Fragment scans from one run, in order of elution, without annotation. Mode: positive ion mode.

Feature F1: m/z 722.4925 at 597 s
116.0794 (5), 146.9735 (6), 184.0667 (17), 313.2606 (6), 319.2364 (6), 438.3159 (6), 439.1916 (11), 440.2123 (8), 495.2610 (60), 496.2450 (13), 551.2376 (6), 551.3344 (100), 552.3301 (24), 553.3271 (10), 607.3918 (81), 608.3986 (28), 609.3731 (12), 609.4133 (9), 663.4533 (53), 664.4808 (9), 685.3526 (6), 685.4247 (12), 685.4528 (14)

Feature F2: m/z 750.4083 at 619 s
131.0874 (3), 134.0914 (4), 143.0833 (3), 173.1335 (4), 177.1544 (4), 184.0527 (3), 184.0743 (17), 216.1541 (4), 279.2703 (3), 337.2763 (3), 339.2920 (5), 364.2632 (9), 385.2709 (9), 447.1542 (3), 592.4938 (3), 709.2225 (3), 709.3763 (100), 710.3817 (51), 711.3044 (5), 711.3811 (48), 712.3177 (5), 712.3815 (23), 713.3964 (3)

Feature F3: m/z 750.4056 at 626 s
709.3779 (100), 710.3809 (48), 711.3787 (53), 712.3811 (15), 713.3831 (3)

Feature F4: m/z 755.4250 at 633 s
184.0738 (14), 695.3470 (2), 709.3721 (3), 710.3801 (24), 711.2492 (2), 711.3816 (100), 712.3851 (61), 713.3829 (14), 714.3943 (3)

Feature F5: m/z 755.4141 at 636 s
184.0742 (21), 709.3825 (3), 710.3826 (22), 711.3802 (100), 712.2410 (3), 712.2759 (3), 712.3833 (74), 713.3878 (17), 714.3881 (2)

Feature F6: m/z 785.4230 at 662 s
80.0567 (8), 120.9610 (7), 124.9952 (7), 137.0539 (5), 184.0720 (100), 185.0714 (7), 617.5079 (32), 617.5605 (6), 618.5222 (13), 669.5488 (7), 670.4951 (6)

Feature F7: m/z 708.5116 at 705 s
167.0707 (2), 327.0817 (3), 368.0361 (2), 372.9817 (2), 439.2067 (8), 440.1985 (4), 441.2405 (2), 495.1904 (3), 495.2639 (82), 496.2660 (21), 497.2674 (4), 551.2083 (3), 551.3276 (100), 552.3257 (38), 553.3220 (7), 607.2329 (3), 607.3866 (97), 608.3940 (34), 609.3967 (11), 642.8915 (2), 663.3283 (3), 663.4531 (58), 664.3850 (4), 664.4611 (23), 665.4523 (4), 665.4850 (4)

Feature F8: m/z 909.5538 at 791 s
203.1893 (3), 220.0366 (5), 228.0745 (4), 247.1699 (4), 266.0200 (3), 283.0186 (100), 284.0231 (7), 285.0371 (4), 286.9970 (5), 290.0382 (5), 308.0626 (4), 326.0639 (12), 328.0638 (4), 341.3148 (7), 509.2106 (3), 603.5298 (4), 604.5600 (3), 609.5133 (4), 614.6922 (3), 627.5395 (10), 628.5399 (7), 629.5510 (4), 647.5106 (3), 649.5217 (10), 651.5139 (3), 907.5303 (8)

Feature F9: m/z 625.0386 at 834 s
393.9687 (3), 413.9799 (3), 415.9712 (2), 455.9872 (3), 475.9924 (3), 477.9890 (6), 540.0067 (15), 541.0117 (3), 558.0157 (5), 622.0281 (100), 623.0302 (26)

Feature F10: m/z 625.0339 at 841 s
393.9736 (4), 413.9767 (2), 415.9690 (3), 455.9873 (3), 475.9910 (3), 477.9879 (7), 540.0061 (14), 541.0098 (4), 558.0169 (5), 622.0300 (100), 623.0329 (26)

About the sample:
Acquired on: maXis
Run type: blank
Method: C18 reverse phase, ESI positive, maXis Impact HD
Project: Antibiotic Mice All Tissue
